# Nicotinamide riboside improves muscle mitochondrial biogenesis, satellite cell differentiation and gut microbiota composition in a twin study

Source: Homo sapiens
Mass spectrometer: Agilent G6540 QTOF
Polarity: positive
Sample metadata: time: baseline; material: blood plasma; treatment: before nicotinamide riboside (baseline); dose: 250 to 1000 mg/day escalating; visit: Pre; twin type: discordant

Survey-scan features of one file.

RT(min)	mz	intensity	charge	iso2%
11.63	703.540	4.1e2	-	-
11.63	300.290	3.9e2	-	-
11.63	673.531	3.9e2	-	-
11.64	138.103	6.4e2	-	-
11.64	343.295	5.9e2	-	-
11.64	394.313	5.7e2	-	-
11.64	429.340	5.6e2	-	-
11.64	200.165	5.4e2	-	-
11.65	322.287	8.0e2	-	-
11.65	133.076	6.4e2	-	-
11.65	344.226	4.6e2	-	-
11.65	171.150	4.5e2	-	-
11.65	244.263	4.3e2	-	-
11.65	356.080	4.3e2	-	-
11.66	213.197	7.2e2	-	-
11.66	252.208	4.2e2	-	-
11.66	172.133	3.8e2	-	-
11.67	243.135	6.6e2	-	-
11.67	206.190	5.9e2	-	-
11.67	408.331	4.8e2	-	-
11.67	208.133	4.7e2	-	-
11.67	452.353	4.3e2	-	-
11.67	107.070	4.2e2	-	-
11.68	213.142	7.2e2	-	-
11.68	165.111	5.0e2	-	-
11.68	223.215	4.9e2	-	-
11.68	708.510	4.3e2	-	-
11.68	422.351	4.3e2	-	-
11.68	563.468	4.1e2	-	-
11.68	235.132	4.0e2	-	-
11.69	421.351	5.1e2	-	-
11.69	290.287	5.1e2	-	-
11.70	199.181	6.8e2	-	-
11.70	92.933	6.4e2	-	-
11.70	144.138	5.0e2	-	-
11.70	350.292	4.9e2	-	-
11.70	305.269	4.3e2	-	-
11.70	299.305	3.9e2	-	-
11.71	283.284	6.0e2	-	-
11.71	224.129	5.9e2	-	-
11.71	225.126	4.8e2	-	-
11.71	318.024	3.8e2	-	-
11.72	209.164	8.2e2	-	-
11.72	206.101	4.6e2	-	-
11.72	198.185	4.6e2	-	-
11.73	214.180	7.6e2	-	-
11.73	150.075	6.1e2	-	-
11.73	133.081	5.1e2	-	-
11.73	114.064	4.9e2	-	-
11.73	121.088	4.4e2	-	-
11.74	234.097	6.2e2	-	-
11.74	149.024	3.8e2	-	-
11.75	123.055	5.6e2	-	-
11.75	369.349	3.9e2	-	-
11.76	208.170	6.9e2	-	-
11.76	391.341	6.8e2	-	-
11.76	289.295	4.8e2	-	-
11.76	255.206	4.7e2	-	-
11.76	153.101	4.2e2	-	-
11.77	230.176	6.1e2	-	-
11.77	145.076	6.0e2	-	-
11.77	178.123	4.2e2	-	-
11.77	616.475	3.8e2	-	-
11.78	378.326	9.6e2	-	-
11.78	227.212	6.4e2	-	-
11.78	279.159	6.0e2	-	-
11.78	396.358	5.1e2	-	-
11.78	300.290	4.0e2	-	-
11.78	240.084	3.9e2	-	-
11.79	224.127	7.8e2	-	-
11.79	112.039	7.2e2	-	-
11.79	676.680	5.6e2	-	-
11.80	585.477	7.4e2	-	-
11.80	484.408	5.3e2	-	-
11.80	288.253	4.0e2	-	-
11.81	363.310	1.1e3	-	-
11.81	242.222	9.1e2	-	-
11.81	289.291	7.0e2	-	-
11.81	325.201	5.9e2	-	-
11.81	169.087	4.8e2	-	-
11.81	211.171	4.7e2	-	-
11.82	256.174	5.4e2	-	-
11.82	256.266	5.2e2	-	-
11.82	311.186	4.1e2	-	-
11.82	147.056	3.9e2	-	-
11.82	340.285	3.9e2	-	-
11.83	172.167	6.5e2	-	-
11.83	240.197	6.1e2	-	-
11.83	711.210	5.3e2	-	-
11.84	252.206	5.4e2	-	-
11.84	352.315	4.1e2	-	-
11.84	356.316	4.0e2	-	-
11.85	462.322	7.6e2	-	-
11.85	152.117	6.6e2	-	-
11.85	295.227	5.0e2	-	-
11.85	225.123	4.6e2	-	-
11.86	498.399	6.5e2	-	-
11.86	133.104	6.2e2	-	-
11.86	422.351	5.0e2	-	-
11.86	508.544	4.9e2	-	-
11.86	406.206	4.4e2	-	-
11.87	184.145	5.7e2	-	-
11.87	211.144	4.9e2	-	-
11.88	200.164	6.2e2	-	-
11.88	300.203	5.7e2	-	-
11.88	272.257	5.6e2	-	-
11.88	172.170	4.4e2	-	-
11.88	279.093	3.8e2	-	-
11.89	256.264	5.6e2	-	-
11.89	167.116	4.1e2	-	-
11.90	410.351	6.8e2	-	-
11.90	256.175	5.2e2	-	-
11.90	123.055	4.1e2	-	-
11.90	367.376	4.0e2	-	-
11.91	251.186	6.9e2	-	-
11.91	256.228	6.1e2	-	-
11.91	498.407	5.6e2	-	-
11.91	542.424	5.4e2	-	-
11.91	406.201	5.3e2	-	-
11.91	466.373	3.9e2	-	-
11.91	146.079	3.9e2	-	-
11.92	199.132	1.0e3	-	-
11.92	277.200	5.4e2	-	-
11.92	124.039	5.4e2	-	-
11.92	350.292	4.1e2	-	-
11.92	163.131	3.9e2	-	-
11.93	64.015	7.7e2	-	-
11.93	251.155	7.5e2	-	-
11.93	288.253	6.1e2	-	-
11.93	372.277	5.8e2	-	-
11.94	122.080	1.1e3	-	-
11.94	171.149	7.6e2	-	-
11.94	347.316	7.3e2	-	-
11.94	125.070	5.6e2	-	-
11.94	241.148	4.1e2	-	-
11.95	312.160	5.7e2	-	-
11.95	252.181	4.6e2	-	-
11.95	297.242	4.3e2	-	-
11.95	311.186	4.3e2	-	-
11.95	200.127	4.0e2	-	-
11.96	214.182	1.0e3	-	-
11.96	211.141	4.4e2	-	-
11.96	305.269	4.3e2	-	-
11.98	138.102	6.7e2	-	-
11.98	172.170	4.6e2	-	-
11.98	149.024	4.1e2	-	-
11.98	392.345	4.0e2	-	-
11.99	688.517	6.2e2	-	-
11.99	407.340	4.9e2	-	-
11.99	246.146	4.5e2	-	-
11.99	708.508	4.1e2	-	-
12.00	193.144	8.0e2	-	-
12.00	127.087	4.8e2	-	-
12.00	171.104	4.7e2	-	-
12.00	484.408	4.4e2	-	-
12.00	251.247	4.0e2	-	-
12.00	306.278	3.8e2	-	-
12.01	153.102	6.0e2	-	-
12.01	703.536	4.8e2	-	-
12.01	452.356	4.7e2	-	-
12.01	256.225	4.5e2	-	-
12.02	148.112	1.2e3	-	-
12.02	172.133	6.6e2	-	-
12.02	224.128	6.6e2	-	-
12.02	283.175	6.1e2	-	-
12.02	542.428	4.2e2	-	-
12.03	497.421	1.2e3	-	-
12.03	216.197	6.1e2	-	-
12.03	289.294	4.9e2	-	-
12.03	514.406	4.1e2	-	-
12.03	145.076	3.8e2	-	-
12.04	244.263	5.6e2	-	-
12.04	185.165	5.1e2	-	-
12.04	352.322	4.8e2	-	-
12.04	369.345	3.8e2	-	-
12.05	211.143	4.5e2	-	-
12.05	107.071	4.2e2	-	-
12.05	508.544	4.0e2	-	-
12.06	325.202	6.1e2	-	-
12.06	156.138	4.3e2	-	-
12.06	484.383	4.1e2	-	-
12.07	230.174	5.0e2	-	-
12.07	572.459	4.1e2	-	-
12.08	245.194	6.3e2	-	-
12.08	289.292	5.8e2	-	-
12.08	225.196	4.7e2	-	-
12.09	498.404	5.9e2	-	-
12.09	268.227	4.5e2	-	-
12.09	165.110	4.5e2	-	-
12.10	391.342	1.0e3	1	-
12.10	155.118	5.8e2	-	-
12.10	202.181	5.6e2	-	-
12.10	167.117	4.7e2	-	-
12.11	115.086	4.8e2	-	-
12.11	200.132	4.4e2	-	-
12.11	318.027	4.0e2	-	-
12.12	227.212	4.9e2	-	-
12.13	262.252	8.2e2	-	-
12.13	396.353	5.8e2	-	-
12.14	234.097	9.5e2	-	-
